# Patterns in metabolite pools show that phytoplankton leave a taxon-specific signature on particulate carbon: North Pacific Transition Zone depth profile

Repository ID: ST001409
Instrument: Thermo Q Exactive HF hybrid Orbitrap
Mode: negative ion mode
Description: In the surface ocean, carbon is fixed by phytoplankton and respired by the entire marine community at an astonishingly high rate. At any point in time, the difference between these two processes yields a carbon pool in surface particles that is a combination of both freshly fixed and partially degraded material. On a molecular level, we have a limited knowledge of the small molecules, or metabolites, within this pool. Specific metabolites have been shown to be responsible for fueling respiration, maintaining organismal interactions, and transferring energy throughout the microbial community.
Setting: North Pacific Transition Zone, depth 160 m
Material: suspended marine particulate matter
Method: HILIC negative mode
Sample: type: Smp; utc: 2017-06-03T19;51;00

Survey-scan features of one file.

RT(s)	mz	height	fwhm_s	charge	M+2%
851	110.035	1.3e5	6	-	-
851	101.035	1.2e5	8	-	-
851	170.913	7.4e4	8	-	-
852	160.979	4.4e5	168	-	-
852	87.044	2.4e5	35	-	-
852	175.031	9.9e4	15	-	-
853	150.959	1.1e5	18	-	-
855	157.123	2.4e5	59	-	-
855	111.926	8.6e4	14	-	-
855	246.057	8.3e4	15	-	-
856	212.835	2.6e5	65	-	-
856	206.952	2.3e5	70	-	-
856	227.570	1.9e5	54	-	-
856	116.928	1.6e5	19	-	-
856	134.985	1.1e5	14	-	-
857	122.035	1.2e5	13	-	-
857	61.003	2.9e5	8	-	-
857	157.015	1.5e5	46	-	-
858	105.935	8.7e4	11	-	-
859	216.830	1.2e5	17	-	-
859	161.979	1.2e5	74	-	-
859	150.067	9.4e4	10	-	-
861	60.957	3.1e5	60	-	-
861	209.942	9.5e4	6	-	-
862	83.993	1.3e5	35	-	-
863	100.985	1.5e5	83	-	-
863	129.055	1.1e5	11	-	-
864	61.027	2.6e5	12	-	-
864	223.798	2.0e5	25	-	-
864	99.969	1.3e5	14	-	-
864	116.906	1.2e5	22	-	-
864	194.970	8.2e4	5	-	-
865	311.898	1.4e5	13	-	-
866	218.970	1.2e5	40	-	-
866	255.233	2.1e5	38	-	-
868	165.019	8.6e4	6	-	-
869	101.035	1.1e5	9	-	-
869	154.944	9.2e4	6	-	-
869	213.074	8.7e4	5	-	-
869	178.945	8.7e4	13	-	-
871	60.957	2.9e5	16	-	-
871	92.024	2.0e5	10	-	-
872	339.905	3.3e5	23	-	-
872	73.028	2.2e5	48	-	-
872	60.974	1.9e5	12	-	-
872	61.009	1.5e5	15	-	-
875	61.027	3.5e5	35	-	-
875	61.018	4.4e5	8	-	-
875	91.021	3.9e5	9	-	-
875	178.912	3.9e5	20	-	-
875	643.821	3.2e5	9	-	-
877	735.846	3.7e5	16	-	-
877	195.629	3.6e5	8	-	-
877	87.008	3.6e5	9	-	-
878	507.853	3.7e5	13	-	-
879	97.047	4.0e5	7	-	-
879	332.838	3.1e5	29	-	-
879	194.783	2.7e5	4	-	-
881	626.795	3.3e5	13	-	-
882	428.810	3.8e5	32	-	-
882	536.763	3.5e5	11	-	-
882	511.800	3.1e5	10	-	-
884	759.812	3.9e5	20	-	-
884	155.906	2.3e5	13	-	-
885	87.008	3.5e5	26	-	-
886	91.021	2.9e5	11	-	-
887	659.847	4.2e5	13	-	-
887	115.039	3.2e5	12	-	-
888	174.937	2.5e5	5	-	-
890	96.995	3.2e5	12	-	-
890	61.009	1.9e5	12	-	-
891	97.047	4.0e5	23	-	-
891	316.872	3.6e5	10	-	-
891	86.024	2.8e5	6	-	-
891	166.054	2.7e5	9	-	-
891	194.229	2.0e5	14	-	-
891	60.948	3.3e5	14	-	-
891	61.036	2.5e5	5	-	-
893	96.984	3.1e5	9	-	-
893	529.823	2.6e5	9	-	-
893	61.998	2.2e5	8	-	-
894	88.003	4.4e5	19	-	-
894	548.748	3.6e5	10	-	-
894	195.629	2.2e5	7	-	-
895	73.028	2.6e5	6	-	-
896	234.908	3.5e5	47	-	-
897	127.896	3.7e5	30	-	-
899	96.933	2.8e5	8	-	-
899	60.980	2.7e5	6	-	-
899	253.875	2.7e5	26	-	-
900	265.881	2.3e5	8	-	-
900	96.924	2.0e5	9	-	-
901	302.034	1.7e5	12	-	-
902	97.965	2.6e5	5	-	-
902	117.018	2.4e5	18	-	-
904	132.056	3.7e5	7	-	-
904	61.036	2.5e5	21	-	-
907	220.890	1.8e5	20	-	-
907	93.033	1.5e5	8	-	-
908	255.233	2.8e5	23	-	-
908	374.833	3.4e5	34	-	-
909	327.847	1.8e5	7	-	-
910	265.881	1.7e5	12	-	-
911	339.905	4.4e5	53	-	-
911	308.048	3.8e5	5	-	-
911	97.030	3.5e5	6	-	-
911	219.893	2.5e5	13	-	-
911	264.900	2.3e5	14	-	-
911	73.028	2.2e5	13	-	-
911	238.879	1.7e5	16	-	-
912	155.906	3.0e5	39	-	-
912	375.832	2.8e5	8	-	-
912	226.054	1.7e5	27	-	-
915	277.864	3.4e5	13	-	-
915	275.889	2.7e5	19	-	-
915	292.854	1.3e5	9	-	-
916	277.366	2.5e5	9	-	-
916	287.850	1.4e5	8	-	-
917	276.885	3.2e5	26	-	-
917	227.882	2.5e5	27	-	-
917	228.382	1.8e5	6	-	-
918	258.874	3.7e5	28	-	-
918	272.855	2.3e5	19	-	-
919	210.908	2.2e5	24	-	-
919	227.574	2.1e5	5	-	-
919	60.979	1.7e5	21	-	-
920	61.017	4.3e5	12	-	-
920	61.027	3.7e5	43	-	-
920	228.880	2.0e5	16	-	-
920	166.932	1.6e5	15	-	-
921	223.798	1.7e5	6	-	-
921	216.830	1.4e5	62	-	-
921	116.906	1.2e5	5	-	-
922	98.973	2.0e5	13	-	-
924	212.897	2.3e5	14	-	-
924	196.908	1.6e5	14	-	-
924	121.044	1.3e5	16	-	-
925	145.051	3.2e5	10	-	-
925	61.036	2.8e5	11	-	-
925	81.045	2.2e5	4	-	-
925	99.969	1.1e5	6	-	-
925	95.024	1.0e5	8	-	-
925	288.850	1.0e5	4	-	-
926	132.056	4.3e5	9	-	-
926	91.029	3.2e5	11	-	-
926	222.926	2.1e5	23	-	-
926	131.035	1.6e5	8	-	-
926	120.056	1.5e5	6	-	-
926	82.040	1.5e5	4	-	-
926	123.055	1.1e5	5	-	-
926	61.998	2.1e5	5	-	-
927	134.864	1.8e5	39	-	-
927	221.801	1.5e5	23	-	-
928	252.921	3.9e5	67	-	-
928	253.922	1.9e5	30	-	-
928	129.091	1.4e5	34	-	-
928	98.024	1.3e5	5	-	-
928	287.850	8.5e4	6	-	-
929	254.919	2.2e5	18	-	-
929	129.055	1.6e5	37	-	-
929	176.932	1.5e5	18	-	-
929	118.903	1.3e5	82	-	-
929	302.037	9.0e4	11	-	-
930	61.010	1.6e5	10	-	-
930	114.019	1.2e5	11	-	-
931	212.835	2.9e5	42	-	-
934	60.957	2.9e5	16	-	-
935	60.980	1.7e5	6	-	-
937	101.035	1.3e5	56	-	-
938	158.008	1.1e5	32	-	-
940	61.010	1.8e5	11	-	-
940	136.979	1.0e5	16	-	-
941	124.051	1.6e5	16	-	-
941	161.979	9.6e4	5	-	-
941	97.205	7.8e4	6	-	-
942	134.035	1.6e5	22	-	-
942	214.894	7.6e4	11	-	-
943	82.040	2.0e5	24	-	-
943	147.067	1.3e5	11	-	-
943	107.024	1.3e5	25	-	-
943	166.932	7.2e4	8	-	-
944	143.070	8.9e4	5	-	-
945	61.027	3.1e5	21	-	-
945	110.925	2.7e5	41	-	-
945	223.798	1.7e5	31	-	-
945	123.055	1.3e5	17	-	-
945	91.039	1.1e5	5	-	-
945	130.040	1.3e5	25	-	-
945	208.941	1.1e5	14	-	-
945	159.067	1.1e5	15	-	-
945	175.062	7.9e4	6	-	-
945	175.031	7.9e4	6	-	-
946	176.932	1.3e5	7	-	-
946	184.007	1.0e5	8	-	-
947	157.051	1.2e5	16	-	-
947	136.979	1.1e5	6	-	-
947	139.936	9.2e4	6	-	-
947	150.067	9.1e4	14	-	-
947	213.074	6.6e4	5	-	-
948	68.013	2.5e5	14	-	-
